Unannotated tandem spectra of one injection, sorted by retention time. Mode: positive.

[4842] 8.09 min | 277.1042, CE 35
peak_mz|int
124.9220|100.00
157.0487|73.49
122.9238|64.06
133.0488|44.63
196.8580|36.18
277.1035|31.62
118.9292|28.88
123.1469|28.83
231.9005|28.30
63.9797|27.39
84.9356|27.27
206.2098|27.05
76.8900|26.95

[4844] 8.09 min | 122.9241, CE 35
peak_mz|int
51.2786|100.00
70.6853|99.12
76.5900|97.41
71.1454|94.88
57.9571|93.45
107.5769|88.77
61.1727|87.34
80.5920|87.07
75.6281|85.97
90.1848|84.37
94.8839|83.32

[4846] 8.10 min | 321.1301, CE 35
peak_mz|int
321.1301|100.00
173.4623|51.27
286.3820|15.86
289.4327|15.33
69.8287|14.86
181.2406|14.79
100.2847|14.62
63.1452|14.53
61.3913|14.47
197.4982|14.10

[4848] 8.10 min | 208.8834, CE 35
peak_mz|int
124.9224|100.00
86.8979|91.93
95.1285|87.94
117.8813|86.47
95.0877|84.03
128.0136|81.13
160.1255|79.63

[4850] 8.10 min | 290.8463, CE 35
peak_mz|int
122.9240|100.00

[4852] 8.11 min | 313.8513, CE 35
peak_mz|int
122.9240|100.00
154.0854|81.95
279.2300|47.17
97.1150|45.11
213.8918|43.89

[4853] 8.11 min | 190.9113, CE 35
peak_mz|int
173.4595|100.00
122.9244|13.88
79.7837|11.69
146.4922|11.59
89.1655|9.75
89.4145|9.31

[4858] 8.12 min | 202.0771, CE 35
peak_mz|int
202.0769|100.00
102.0906|4.63
61.0918|2.96
53.8916|2.56

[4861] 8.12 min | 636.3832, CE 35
peak_mz|int
636.3814|100.00
89.0593|46.66
101.1321|27.00
133.0854|26.17
331.0054|24.63
79.0240|23.39
396.1072|22.84
108.0482|22.09

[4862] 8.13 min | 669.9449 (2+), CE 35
peak_mz|int
173.4603|100.00
1189.7804|14.59
1293.8197|12.88
133.0857|12.34
1145.7511|11.91
564.2013|11.87
761.3932|11.86
1067.6344|10.98
1139.9379|10.02
358.2344|9.76
1130.6877|9.67
1057.7004|9.58
259.5131|9.56
354.2224|9.05
927.2062|9.03
237.3815|8.84
361.6532|8.79
866.1046|8.71
822.9115|8.44
1126.7520|8.36
206.7370|8.15
247.9165|8.07
217.7662|7.93
235.9339|7.86
177.1105|7.68
196.1637|7.45
128.6162|6.39
130.2482|6.06

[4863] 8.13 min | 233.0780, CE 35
peak_mz|int
173.4604|100.00
119.3325|8.09
73.5682|7.14
66.2718|7.03
125.8997|6.87
56.6382|6.76
70.6842|6.76
53.9571|6.73
58.4512|6.70

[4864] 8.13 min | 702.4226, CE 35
peak_mz|int
702.4274|100.00
192.0238|13.54
341.7204|13.45
338.8897|13.28
221.7708|12.39
172.0743|12.05
281.9268|11.77
398.7654|11.51
373.8228|11.38

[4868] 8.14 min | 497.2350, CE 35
peak_mz|int
497.2349|100.00
385.2585|6.23
432.9959|6.16
185.8550|5.88
161.0837|5.83
139.8576|5.83
460.0065|5.57
102.9131|4.62

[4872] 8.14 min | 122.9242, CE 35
peak_mz|int
81.0696|100.00
89.0188|73.10
62.9038|71.44
68.9875|68.70

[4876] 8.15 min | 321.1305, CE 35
peak_mz|int
321.1302|100.00
247.2545|39.62
241.1986|37.35
312.1027|37.23
70.9244|33.74
194.8519|33.50
61.9294|32.52
67.0433|30.66

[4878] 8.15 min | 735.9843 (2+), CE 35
peak_mz|int
173.4640|100.00
735.9875|99.95
981.5220|90.82
641.2729|87.70
133.0852|85.99
632.5905|77.69
159.8861|74.22
131.0817|59.67
136.8422|50.00

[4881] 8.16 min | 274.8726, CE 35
peak_mz|int
122.9241|100.00
184.2070|64.25
78.0261|60.48
163.1074|59.17
125.1531|50.90
132.9405|50.55

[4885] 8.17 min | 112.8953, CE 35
peak_mz|int
96.0802|100.00
70.0647|87.26
88.4342|21.40

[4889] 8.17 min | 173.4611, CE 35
peak_mz|int
173.4612|100.00
161.1430|57.32
122.9427|51.22
79.6212|48.41
61.5124|48.24
149.1299|47.75
123.4957|46.83
155.6550|46.78
61.6878|44.80
67.3488|44.43
102.8380|44.24
53.6801|42.92
50.1545|42.36

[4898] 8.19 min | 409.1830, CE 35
peak_mz|int
409.1826|100.00
384.6947|18.64
382.0689|16.43
141.1710|14.29

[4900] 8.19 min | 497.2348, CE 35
peak_mz|int
497.2350|100.00
332.1642|17.33
124.8361|17.08
329.6894|15.94
300.8676|15.41
240.2383|14.86
231.9537|14.54

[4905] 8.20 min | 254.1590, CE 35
peak_mz|int
129.9679|100.00
81.9851|98.77
55.9106|87.37

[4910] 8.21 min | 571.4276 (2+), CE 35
peak_mz|int
173.4606|100.00
133.0854|23.02
619.0333|13.51
1128.6477|11.62
353.4574|11.55
173.4263|10.68
362.7485|10.44
959.3119|10.04
221.0354|9.69
185.9223|9.58
172.2479|9.16
135.1239|8.54
158.8767|7.82
116.3915|7.03
107.1329|6.54

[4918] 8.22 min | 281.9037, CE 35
peak_mz|int
173.4582|100.00
90.9761|36.52
93.1541|24.69
142.8189|21.33
186.0738|20.32
123.4429|19.35
157.5688|19.26
107.5782|18.30
60.8710|18.25

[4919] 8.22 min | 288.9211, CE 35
peak_mz|int
171.1375|100.00
57.0695|81.64
90.9763|68.41
126.9358|39.58
62.9214|34.55
129.8934|30.20
60.0756|30.10

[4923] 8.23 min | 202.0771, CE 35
peak_mz|int
144.1013|100.00
202.0770|67.29
70.0647|5.06
58.0648|4.58

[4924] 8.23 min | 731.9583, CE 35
peak_mz|int
133.0863|100.00
89.0599|98.10
177.1125|53.76
87.0442|49.78
218.0090|37.70
386.1074|35.03
200.0381|34.23
426.2125|31.93

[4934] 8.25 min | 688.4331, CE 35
peak_mz|int
89.0594|100.00
133.0855|89.70
338.1294|61.13
211.0811|58.50
512.4575|57.57
677.6260|57.13
162.9349|52.64

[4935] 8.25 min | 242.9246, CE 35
peak_mz|int
221.8539|100.00
84.9731|86.72
80.0270|82.03
215.0576|81.49
172.1031|79.00
66.9371|75.68
67.9047|74.61
83.0075|74.56

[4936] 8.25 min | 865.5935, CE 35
peak_mz|int
537.8857|100.00
463.2342|97.95
589.8038|83.50
837.8994|80.91
189.9500|68.65
160.0046|61.28
176.8372|58.50
100.8699|51.37

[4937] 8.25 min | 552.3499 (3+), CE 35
peak_mz|int
147.3533|100.00
147.3614|89.79
173.4589|88.38
535.4550|76.03
147.3721|66.31
147.3358|62.35
147.3439|58.35
452.2840|57.81
778.8721|53.08
238.6382|52.20
360.1803|51.66
427.6316|51.03
147.3801|49.12
458.8577|48.97
398.6044|48.83
199.1253|48.39
183.3179|47.95
203.6942|46.51
147.3885|43.95
162.5867|43.46
150.3587|42.48
180.5645|41.48
170.8124|39.60
141.8055|37.48

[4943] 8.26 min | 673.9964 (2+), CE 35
peak_mz|int
173.4610|100.00
147.3604|94.48
147.3512|71.09
147.3412|67.48
147.3706|58.20
1334.6227|51.22
262.5435|50.88
597.4559|49.56
496.5240|48.10
171.9863|47.92
194.4494|47.68
413.2553|47.66
239.8378|47.51
397.9337|47.49
281.0091|45.43
189.8379|44.90
280.9105|42.70
157.3295|42.50
258.3084|42.16
138.0849|40.43
162.8989|37.96
135.9484|37.60
147.3802|37.57
153.9205|36.77
145.4698|35.33

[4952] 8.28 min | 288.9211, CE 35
peak_mz|int
90.9762|100.00
57.0695|82.57
171.1375|34.01
89.0693|26.71
143.8513|25.90
187.1343|25.02

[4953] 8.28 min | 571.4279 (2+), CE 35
peak_mz|int
173.4619|100.00
133.0851|68.51
287.3472|62.40
717.2848|58.54
563.9191|56.54
495.8538|55.22
516.7872|54.69
211.8550|52.54
909.4720|50.73
252.8711|49.49
296.8743|48.85
285.4351|48.66
136.9227|48.49
224.6641|47.24
158.9630|44.38
127.0496|41.48
123.8009|40.45
158.0125|38.06
136.7290|36.84
127.7391|36.52
140.1545|34.11
140.0574|33.52
114.7547|30.59

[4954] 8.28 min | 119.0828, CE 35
peak_mz|int
59.0682|100.00
58.0648|68.45
60.0760|62.86
59.0726|42.02

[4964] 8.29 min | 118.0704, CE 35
peak_mz|int
58.0648|100.00
59.0726|50.08

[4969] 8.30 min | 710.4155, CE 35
peak_mz|int
89.0598|100.00
133.0861|53.22
682.8917|43.58
540.5261|41.02
246.9143|39.67
85.9129|38.82
87.0440|35.62

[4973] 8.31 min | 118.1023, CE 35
peak_mz|int
58.0648|100.00
59.0726|51.48

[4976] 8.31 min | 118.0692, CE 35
peak_mz|int
58.0648|100.00
59.0726|47.25

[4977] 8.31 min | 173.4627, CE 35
peak_mz|int
173.4645|100.00
147.6751|77.44
171.7907|72.95
71.5227|70.90
75.8509|70.70
112.2606|69.29
89.9127|68.51
117.1916|63.77
81.9806|63.33
59.4496|62.16

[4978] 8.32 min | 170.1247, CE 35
peak_mz|int
118.0410|100.00
58.0648|80.03
72.9265|72.46
150.8619|72.27
67.0666|69.19
53.0786|62.65

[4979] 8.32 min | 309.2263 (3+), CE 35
peak_mz|int
173.4619|100.00
147.3554|80.27
675.1077|80.08
257.8750|78.47
147.3661|59.86
614.6435|59.62
667.9370|58.98
922.8199|58.25
652.9550|55.66
147.3468|55.32
147.3765|54.64
188.1823|51.17
262.6964|48.61
161.6726|44.56
198.7707|44.53
196.4579|42.24
136.4724|41.16
147.3857|41.02
142.7729|40.01
131.8443|38.75
151.5755|38.72
114.4569|35.23
127.0587|32.79
107.5399|31.84
94.0915|29.39
95.1106|28.00
94.3746|27.10
95.9861|25.02

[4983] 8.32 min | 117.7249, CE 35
peak_mz|int
58.0648|100.00
59.0726|57.34

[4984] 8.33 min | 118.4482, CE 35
peak_mz|int
58.0648|100.00
59.0726|51.19

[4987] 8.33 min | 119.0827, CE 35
peak_mz|int
59.0681|100.00
60.0760|86.00
58.0648|71.08
59.0726|53.13

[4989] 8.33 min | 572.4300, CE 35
peak_mz|int
89.0592|100.00
133.0855|51.86
248.1853|43.80
435.0120|43.60
263.8161|40.70
468.2818|40.41
360.7433|40.21
412.0355|40.06
461.5233|35.86
94.8731|35.72

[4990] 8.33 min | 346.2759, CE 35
peak_mz|int
93.0361|100.00
304.2299|90.48
75.0256|79.79
117.0724|46.53
213.2072|44.56
211.8783|44.34
206.8696|40.19
159.9539|38.72
181.8509|37.94

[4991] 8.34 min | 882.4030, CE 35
peak_mz|int
773.1387|100.00
231.2739|95.85
298.0696|75.20
150.9024|68.85
126.9805|64.75
120.8841|53.27

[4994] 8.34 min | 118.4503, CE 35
peak_mz|int
58.0648|100.00
59.0726|66.42

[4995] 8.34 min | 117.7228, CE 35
peak_mz|int
58.0648|100.00
59.0726|76.53

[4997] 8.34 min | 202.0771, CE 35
peak_mz|int
202.0769|100.00
144.1013|10.30
118.0038|2.90
89.8702|2.87

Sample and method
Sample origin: Homo sapiens
Instrument: Obitrap ID-X Tribrid
Clinical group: deceased body donor
Time: 219 days post-mortem
Material: tibial bone
Method: HILIC, positive ESI, metabolomics
Decomposition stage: Skeletonised
Dataset: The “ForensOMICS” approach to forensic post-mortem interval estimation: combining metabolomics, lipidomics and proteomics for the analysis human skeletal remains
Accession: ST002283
